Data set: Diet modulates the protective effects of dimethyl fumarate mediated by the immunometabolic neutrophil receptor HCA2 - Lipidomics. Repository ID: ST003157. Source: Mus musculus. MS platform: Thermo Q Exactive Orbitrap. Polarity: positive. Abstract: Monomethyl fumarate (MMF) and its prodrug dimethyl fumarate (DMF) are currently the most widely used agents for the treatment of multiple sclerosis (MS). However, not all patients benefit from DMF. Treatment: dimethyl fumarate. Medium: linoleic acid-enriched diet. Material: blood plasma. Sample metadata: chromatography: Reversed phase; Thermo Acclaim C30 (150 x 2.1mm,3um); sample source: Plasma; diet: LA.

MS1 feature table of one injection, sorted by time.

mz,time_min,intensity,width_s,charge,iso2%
741.551,7.16,3.2e5,12,-,-
995.489,7.16,3.2e5,26,-,-
781.498,7.16,2.5e5,11,-,-
788.615,7.16,2.3e5,107,-,-
794.491,7.21,1.9e6,19,1,-
634.479,7.21,1.8e6,14,1,-
1430.834,7.21,1.4e6,11,1,41
1169.713,7.21,1.4e6,14,1,-
1477.068,7.21,1.3e6,11,1,48
894.521,7.21,1.2e6,22,1,-
1452.815,7.21,8.4e5,11,1,-
742.477,7.21,5.9e5,17,-,-
1191.695,7.21,5.2e5,12,-,-
1455.090,7.21,4.4e5,14,1,-
1580.059,7.21,4.3e5,14,1,-
1113.257,7.21,3.8e5,19,-,-
1091.748,7.21,3.8e5,17,-,-
843.655,7.21,3.3e5,11,-,-
913.630,7.21,3.2e5,29,2,-
844.506,7.25,4.9e6,14,1,-
1105.695,7.25,2.0e6,14,1,-
792.494,7.25,1.5e6,14,1,-
1530.045,7.25,1.5e6,11,1,-
1153.720,7.25,1.2e6,11,1,17
1509.070,7.25,1.2e6,11,-,-
912.492,7.25,8.8e5,11,-,-
1480.028,7.25,6.9e5,11,1,-
1458.048,7.25,6.2e5,19,1,-
1091.246,7.25,5.8e5,26,-,-
1084.717,7.25,4.9e5,11,-,-
717.446,7.25,4.8e5,14,-,-
834.477,7.25,4.2e5,11,-,-
1266.733,7.25,3.0e5,18,-,-
891.618,7.25,2.8e5,20,2,-
694.522,7.30,1.9e6,11,1,-
718.499,7.30,1.1e6,20,3,-
829.677,7.30,1.0e6,18,1,-
733.174,7.30,1.0e6,22,3,-
654.529,7.30,8.7e5,11,-,-
861.494,7.30,6.8e5,16,-,-
1243.749,7.30,6.7e5,14,1,-
672.539,7.30,6.1e5,11,-,-
858.521,7.30,4.4e5,11,-,-
851.660,7.30,4.0e5,14,-,-
1399.812,7.30,3.9e5,26,1,-
936.607,7.30,3.5e5,36,2,-
803.661,7.30,2.4e5,16,-,-
774.563,7.34,6.4e6,15,1,-
796.544,7.34,1.5e6,20,1,-
1606.078,7.34,8.8e5,18,1,-
1068.731,7.34,8.3e5,18,2,-
838.593,7.34,6.0e5,15,-,-
762.503,7.34,5.9e5,11,-,-
851.596,7.34,3.1e5,15,-,-
958.622,7.34,2.9e5,19,-,-
870.521,7.39,4.9e6,18,1,-
630.445,7.39,4.8e6,15,1,-
590.480,7.39,3.6e6,12,1,-
920.537,7.39,3.2e6,15,1,16
727.574,7.39,2.5e6,18,1,14
1632.095,7.39,1.7e6,15,1,-
868.523,7.39,1.4e6,15,1,-
1556.063,7.39,1.1e6,21,1,-
634.443,7.39,8.6e5,12,-,-
1683.115,7.39,7.6e5,9,-,-
703.823,7.39,7.5e5,26,3,-
572.469,7.39,7.3e5,12,-,-
612.461,7.39,7.1e5,12,-,-
887.511,7.39,6.4e5,32,-,-
839.598,7.39,6.0e5,15,1,-
834.523,7.39,5.7e5,29,-,-
860.488,7.39,4.8e5,15,-,-
988.524,7.39,4.8e5,12,-,-
764.517,7.39,3.7e5,18,1,-
1503.082,7.39,3.7e5,16,1,-
760.583,7.39,3.4e5,45,-,-
911.511,7.39,3.1e5,29,-,-
621.486,7.39,2.8e5,12,-,-
892.582,7.39,2.4e5,12,2,-
677.558,7.43,5.4e6,15,1,-
1582.078,7.43,3.8e6,12,1,-
1532.062,7.43,3.7e6,15,1,-
1510.079,7.43,3.3e6,19,1,-
1560.093,7.43,3.3e6,26,1,-
818.507,7.43,2.2e6,18,1,-
699.540,7.43,1.4e6,13,-,-
742.536,7.43,1.0e6,22,1,-
1046.718,7.43,9.2e5,21,2,-
1506.044,7.43,9.0e5,15,1,-
784.563,7.43,8.2e5,18,-,-
693.444,7.43,8.0e5,13,-,-
848.577,7.43,7.6e5,32,1,-
1600.050,7.43,7.1e5,12,-,-
777.583,7.43,6.8e5,29,1,-
1167.297,7.43,6.7e5,12,2,-
1192.305,7.43,5.8e5,12,2,-
803.036,7.43,5.7e5,12,-,-
938.507,7.43,5.4e5,26,1,-
1650.067,7.43,5.2e5,33,-,-
704.826,7.43,5.2e5,15,-,-
810.593,7.43,4.0e5,15,-,-
914.594,7.43,3.2e5,18,2,-
820.506,7.50,7.3e6,15,1,14
798.562,7.50,5.1e6,16,1,-
623.502,7.50,4.3e6,16,1,-
1482.047,7.50,3.3e6,13,1,77
768.493,7.50,2.6e6,15,1,14
1460.067,7.50,2.5e6,18,1,47
900.557,7.50,2.0e6,19,-,-
820.544,7.50,1.3e6,16,1,-
888.490,7.50,1.1e6,21,-,-
429.371,7.50,1.1e6,21,1,-
837.494,7.50,8.6e5,16,1,-
689.148,7.50,7.2e5,21,3,-
927.497,7.50,6.7e5,13,-,-
573.487,7.50,5.1e5,12,-,-
884.533,7.50,4.3e5,33,-,-
811.480,7.50,2.9e5,26,-,-
1024.706,7.55,1.3e6,22,2,-
1474.841,7.55,1.3e6,14,-,-
1081.697,7.55,4.9e5,17,-,-
675.141,7.55,3.9e5,20,-,-
828.607,7.55,3.1e5,18,-,-
721.584,7.60,1.1e7,17,1,12
1534.076,7.60,3.2e6,26,1,-
1558.078,7.60,2.7e6,23,1,-
743.568,7.60,2.7e6,14,1,-
1508.063,7.60,2.2e6,13,1,-
1486.081,7.60,1.7e6,17,1,53
824.578,7.60,1.7e6,53,1,-
1002.692,7.60,1.5e6,24,2,-
1168.810,7.60,8.3e5,17,-,-
1180.808,7.60,5.7e5,20,2,-
523.471,7.60,5.3e5,13,-,-
1143.799,7.60,5.3e5,20,-,-
1156.304,7.60,4.7e5,17,-,-
1205.314,7.60,4.3e5,26,-,-
792.552,7.66,1.0e7,14,1,-
1584.094,7.66,6.5e6,17,1,-
880.583,7.66,5.4e6,14,1,-
846.521,7.66,5.2e6,17,1,-
1512.098,7.66,2.8e6,23,1,49
803.601,7.66,2.1e6,30,1,-
1467.085,7.66,2.1e6,14,1,-
1249.737,7.66,1.9e6,14,1,-
1227.752,7.66,1.7e6,14,-,-
794.509,7.66,1.6e6,21,-,-
814.534,7.66,1.4e6,17,1,-
1445.107,7.66,1.0e6,11,1,-
1652.079,7.66,9.4e5,17,1,-
1169.312,7.66,5.4e5,27,-,-
1602.075,7.66,5.3e5,30,-,-
896.536,7.71,8.2e6,14,1,19
1562.112,7.71,6.7e6,24,1,-
1634.112,7.71,4.8e6,14,1,71
1612.129,7.71,4.6e6,14,1,48
692.521,7.71,3.9e6,18,1,-
549.487,7.71,2.7e6,18,1,-
844.522,7.71,2.6e6,18,1,-
980.680,7.71,1.8e6,21,2,-
1608.094,7.71,1.7e6,21,1,-
1206.321,7.71,1.3e6,14,2,-
788.519,7.71,1.3e6,14,1,-
739.509,7.71,1.2e6,10,-,-
814.592,7.71,1.1e6,14,1,-
913.526,7.71,1.1e6,14,-,-
964.522,7.71,1.0e6,14,-,-
597.486,7.71,9.0e5,14,-,-
831.495,7.71,8.3e5,20,-,-
804.042,7.71,7.1e5,24,-,-
762.563,7.71,7.1e5,14,-,-
1193.818,7.71,7.1e5,23,2,-
445.367,7.71,6.4e5,30,-,-
714.504,7.71,6.1e5,27,-,-
865.618,7.71,5.4e5,18,-,-
1545.067,7.71,4.8e5,21,-,-
1626.072,7.71,4.4e5,43,-,-
818.567,7.78,6.9e6,20,1,15
734.576,7.78,5.2e6,14,1,-
554.513,7.78,3.8e6,14,-,-
572.524,7.78,2.8e6,14,-,-
958.665,7.78,1.6e6,27,2,-
662.510,7.78,6.8e5,16,-,-
1219.329,7.78,5.9e5,24,-,-
1548.099,7.78,4.8e5,20,-,-
903.496,7.83,5.4e6,13,1,13
741.551,7.83,3.6e6,13,-,-
774.564,7.83,3.3e6,17,1,-
1616.079,7.83,2.3e6,13,1,-
1639.069,7.83,2.3e6,9,1,-
786.540,7.83,1.9e6,13,1,-
1762.015,7.83,1.9e6,13,-,-
1784.002,7.83,1.6e6,13,-,-
971.485,7.83,1.5e6,13,-,-
1661.050,7.83,1.4e6,13,1,-
1638.056,7.83,1.3e6,9,-,-
1764.024,7.83,1.2e6,13,1,-
1709.055,7.83,9.6e5,24,1,-
1786.010,7.83,9.0e5,13,-,-
1694.052,7.83,4.7e5,27,-,-
817.678,7.83,3.2e5,14,-,-
1580.103,7.83,2.8e5,13,-,-
859.531,7.89,1.1e7,13,1,16
718.537,7.89,9.0e6,19,1,9
1663.067,7.89,2.4e6,16,1,-
1685.050,7.89,1.8e6,16,1,88
715.574,7.89,1.8e6,16,1,-
1742.043,7.89,1.6e6,13,1,-
1720.062,7.89,1.3e6,13,-,-
740.520,7.89,8.8e5,33,1,-
1738.093,7.89,5.3e5,19,-,-
840.613,7.89,3.7e5,19,-,-
1564.126,7.93,7.8e6,16,1,39
1586.107,7.93,5.4e6,30,1,102
586.437,7.93,4.3e6,12,1,-
1538.112,7.93,3.7e6,16,1,-
1087.684,7.93,3.7e6,13,-,-
1641.087,7.93,2.9e6,13,1,-
738.541,7.93,2.2e6,16,1,-
782.629,7.93,1.8e6,19,1,-
936.653,7.93,1.6e6,23,2,-
1195.328,7.93,1.4e6,23,2,-
790.572,7.93,1.2e6,12,1,-
1065.701,7.93,1.2e6,10,-,-
1182.822,7.93,7.5e5,30,1,-
1644.099,7.93,7.1e5,27,-,-
889.629,7.93,6.7e5,12,-,-
1541.120,7.93,6.2e5,19,-,-
817.052,7.93,4.9e5,16,-,-
1698.061,7.93,4.7e5,32,-,-
1754.037,7.93,3.7e5,19,-,-
872.537,8.00,6.1e6,25,1,13
907.529,8.00,4.8e6,16,1,17
885.547,8.00,4.3e6,16,1,22
820.522,8.00,2.6e6,16,1,-
911.614,8.00,2.3e6,12,1,-
929.510,8.00,2.0e6,16,1,-
1667.103,8.00,2.0e6,19,1,-
1689.085,8.00,1.8e6,16,1,59
810.602,8.00,1.6e6,14,-,-
1711.068,8.00,1.2e6,23,1,88
841.616,8.00,8.8e5,16,-,-
940.522,8.00,8.2e5,23,1,-
805.053,8.00,7.4e5,23,-,-
1654.093,8.00,6.4e5,10,-,-
745.479,8.00,6.2e5,16,-,-
1674.064,8.00,4.6e5,29,2,-
860.599,8.00,3.2e5,17,-,-
878.566,8.05,7.5e6,29,1,-
664.527,8.05,6.6e6,19,1,8
852.558,8.05,6.1e6,17,1,-
790.534,8.05,5.1e6,14,1,-
857.518,8.05,3.3e6,23,1,-
835.531,8.05,2.0e6,17,1,-
1522.125,8.05,1.5e6,20,-,-
708.538,8.05,1.3e6,13,-,-
686.510,8.05,1.2e6,19,-,-
764.522,8.05,1.1e6,14,1,-
889.526,8.05,8.5e5,23,1,-
1618.090,8.05,8.1e5,23,-,-
997.500,8.05,6.7e5,14,-,-
1008.511,8.05,3.6e5,20,-,-
862.507,8.05,3.5e5,20,-,-
507.401,8.09,5.5e6,13,-,-
718.582,8.09,2.1e6,13,-,-
879.497,8.09,1.6e6,13,1,-
914.640,8.09,1.0e6,26,2,-
892.626,8.09,9.1e5,20,2,-
779.603,8.09,7.5e5,17,-,-
946.556,8.09,6.6e5,20,-,-
256.299,8.09,3.0e5,214,-,-
816.550,8.16,4.6e6,16,1,-
690.540,8.16,2.2e6,22,1,-
882.599,8.16,2.0e6,13,1,19
829.678,8.16,8.6e5,19,-,-
1498.837,8.16,8.4e5,13,-,-
870.612,8.16,4.9e5,13,2,-
712.522,8.16,3.5e5,13,-,-
623.503,8.21,7.2e6,13,1,-
839.553,8.21,4.1e6,13,1,16
762.540,8.21,3.5e6,13,-,-
922.552,8.21,1.5e6,16,-,-
822.526,8.21,1.4e6,13,1,-
1476.856,8.21,1.3e6,13,1,-
1493.882,8.21,7.4e5,16,-,-
1496.107,8.21,6.1e5,13,-,-
766.534,8.27,9.2e6,12,1,-
846.522,8.27,6.5e6,16,1,16
750.564,8.27,2.5e6,16,1,-
800.579,8.27,2.1e6,52,1,-
794.510,8.27,1.7e6,13,-,-
1535.081,8.27,1.5e6,9,-,-
816.590,8.27,1.3e6,13,-,-
714.541,8.27,1.0e6,13,-,-
896.535,8.31,8.5e6,19,1,-
649.517,8.31,2.3e6,16,-,-
756.625,8.31,1.7e6,16,-,-
865.570,8.31,1.6e6,9,-,-
1654.098,8.31,1.2e6,9,-,-
850.595,8.31,1.1e6,9,-,-
1526.114,8.31,1.0e6,12,-,-
766.573,8.36,6.8e6,12,1,-
1582.612,8.36,5.5e6,13,2,-
1610.107,8.36,5.2e6,20,1,-
1635.616,8.36,4.7e6,13,1,-
1974.903,8.36,4.2e6,13,-,-
1231.831,8.36,3.8e6,13,2,-
1623.619,8.36,3.6e6,13,2,-
1599.115,8.36,2.9e6,42,-,-
1601.122,8.36,2.6e6,17,-,-
1129.333,8.36,2.5e6,13,-,-
1220.837,8.36,2.3e6,16,-,-
1481.113,8.36,1.9e6,19,1,-
1547.107,8.36,1.9e6,26,-,-
845.520,8.36,1.7e6,23,-,-
1221.345,8.36,1.7e6,17,-,-
2391.669,8.36,1.6e6,17,-,-
1507.115,8.36,1.4e6,17,-,-
1571.111,8.36,1.3e6,17,-,-
2337.675,8.43,7.3e6,11,-,-
685.562,8.43,5.7e6,17,-,-
1428.122,8.43,5.5e6,14,1,-
1459.120,8.43,5.1e6,13,1,-
1935.892,8.43,4.3e6,11,1,47
1584.620,8.43,4.1e6,13,2,-
1179.833,8.43,4.0e6,13,2,-
2441.683,8.43,4.0e6,13,1,-
1576.126,8.43,3.9e6,20,1,-
1485.133,8.43,3.8e6,17,1,-
1521.124,8.43,3.8e6,11,-,-
2038.892,8.43,3.8e6,13,-,-
2039.400,8.43,2.4e6,13,-,-
2026.899,8.43,2.0e6,17,-,-
1963.897,8.43,1.7e6,24,-,-
721.584,8.43,1.1e6,12,-,-
848.604,8.43,1.0e6,13,-,-
1497.117,8.43,8.4e5,30,-,-
716.555,8.47,5.0e6,17,1,-
1999.897,8.47,3.3e6,14,-,-
698.557,8.47,3.0e6,14,-,-
2000.394,8.47,2.4e6,14,-,-
1597.115,8.47,1.9e6,17,1,-
2379.173,8.47,1.5e6,14,-,-
1522.614,8.47,1.4e6,17,-,-
1573.610,8.47,1.4e6,20,-,-
1937.394,8.47,1.2e6,17,2,-
1559.616,8.47,1.0e6,17,-,-
1534.073,8.54,7.2e6,20,-,-
1557.130,8.54,6.5e6,10,1,66
601.518,8.54,6.3e6,17,1,-
1596.624,8.54,2.6e6,14,-,-
1604.087,8.54,2.0e6,35,-,-
1546.113,8.54,1.9e6,20,-,-
1598.618,8.54,1.8e6,24,-,-
790.576,8.54,1.4e6,24,-,-
2366.676,8.54,1.3e6,32,-,-
1508.120,8.54,1.3e6,24,-,-
741.531,8.54,8.3e5,23,-,-
599.502,8.60,1.1e7,14,-,-
1561.095,8.60,1.0e7,18,-,-
802.594,8.60,9.5e6,17,1,-
1653.088,8.60,1.1e6,30,-,-
737.639,8.65,1.2e7,14,-,-
792.588,8.65,1.1e7,14,1,-
625.517,8.65,9.7e6,22,1,-
1400.824,8.65,6.8e6,14,-,-
858.597,8.71,1.1e7,25,1,-
826.594,8.71,5.1e6,14,-,-
1521.209,8.71,4.0e6,14,-,-
797.587,8.71,2.4e6,22,-,-
1195.326,8.71,1.2e6,25,-,-
2343.672,8.77,6.7e6,18,1,-
1977.390,8.77,6.1e6,14,1,-
2344.169,8.77,5.4e6,18,-,-
2367.673,8.77,5.4e6,18,-,-
2319.672,8.77,3.6e6,33,-,-
1586.612,8.77,3.6e6,14,-,-
1606.101,8.77,3.6e6,25,-,-
1953.891,8.77,3.5e6,15,-,-
1953.388,8.77,3.1e6,18,1,-
2369.678,8.83,1.2e7,15,-,-
2358.687,8.83,8.2e6,15,-,-
1977.892,8.83,6.3e6,15,1,-
1575.115,8.83,6.3e6,15,2,-
623.503,8.83,5.7e6,15,-,-
1965.898,8.83,4.5e6,15,2,-
2307.676,8.83,3.2e6,29,-,-
1184.338,8.83,2.7e6,15,2,-
1526.127,8.89,1.0e7,11,-,-
1968.411,8.89,9.6e6,11,-,-
2381.680,8.89,6.8e6,11,-,-
1980.409,8.89,6.1e6,11,-,-
1574.107,8.89,3.4e6,22,-,-
2362.677,8.89,1.5e6,22,-,-
1490.112,9.02,1.1e7,19,1,45
2312.697,9.02,5.3e6,22,1,-
1500.123,9.02,5.1e6,15,1,69
2296.172,9.07,8.6e6,15,2,-
601.519,9.07,7.8e6,22,1,-
1528.626,9.07,5.0e6,15,2,-
